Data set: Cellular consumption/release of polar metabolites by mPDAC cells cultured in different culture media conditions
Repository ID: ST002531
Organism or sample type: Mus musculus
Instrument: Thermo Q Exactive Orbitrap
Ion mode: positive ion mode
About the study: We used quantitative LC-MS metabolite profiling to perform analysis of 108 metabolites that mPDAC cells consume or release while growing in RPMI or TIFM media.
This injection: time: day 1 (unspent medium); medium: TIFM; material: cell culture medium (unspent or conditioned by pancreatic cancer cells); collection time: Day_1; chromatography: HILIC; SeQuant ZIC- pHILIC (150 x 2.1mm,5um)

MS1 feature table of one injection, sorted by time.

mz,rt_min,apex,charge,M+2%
161.097,0.24,8.1e4,-,-
424.003,0.59,4.1e4,-,-
159.509,0.59,3.8e4,-,-
185.202,0.85,4.5e4,-,-
365.208,0.85,3.6e4,-,-
86.097,1.01,1.4e5,-,-
424.003,1.01,4.4e4,-,-
146.981,1.22,2.5e5,-,-
234.186,1.22,3.7e4,-,-
171.186,1.38,7.2e4,-,-
104.075,1.40,4.0e4,-,-
104.067,1.62,3.9e4,-,-
212.085,1.62,3.8e4,-,-
144.983,1.64,6.3e5,-,-
133.064,1.64,3.6e4,-,-
74.097,1.66,5.8e5,-,-
194.085,1.74,8.3e5,-,-
591.497,1.76,3.1e5,-,-
630.194,1.76,2.9e5,-,-
644.646,1.76,2.6e5,-,-
628.195,1.78,1.0e6,-,-
647.460,1.78,8.5e5,-,-
792.628,1.78,6.4e5,1,-
72.701,1.78,3.9e5,-,-
777.233,1.78,3.6e5,-,-
795.773,1.78,3.5e5,-,-
846.683,1.78,2.9e5,-,-
659.288,1.78,2.5e5,-,-
668.640,1.80,7.3e5,-,-
75.608,1.80,6.5e5,-,-
82.513,1.80,6.1e5,-,-
626.216,1.80,4.6e5,-,-
538.146,1.80,4.3e5,-,-
687.180,1.80,3.1e5,-,-
534.448,1.80,2.6e5,-,-
628.552,1.82,9.6e5,1,-
688.609,1.82,8.8e5,1,-
702.214,1.82,8.4e5,1,-
811.563,1.82,8.2e5,-,-
88.967,1.82,7.4e5,-,-
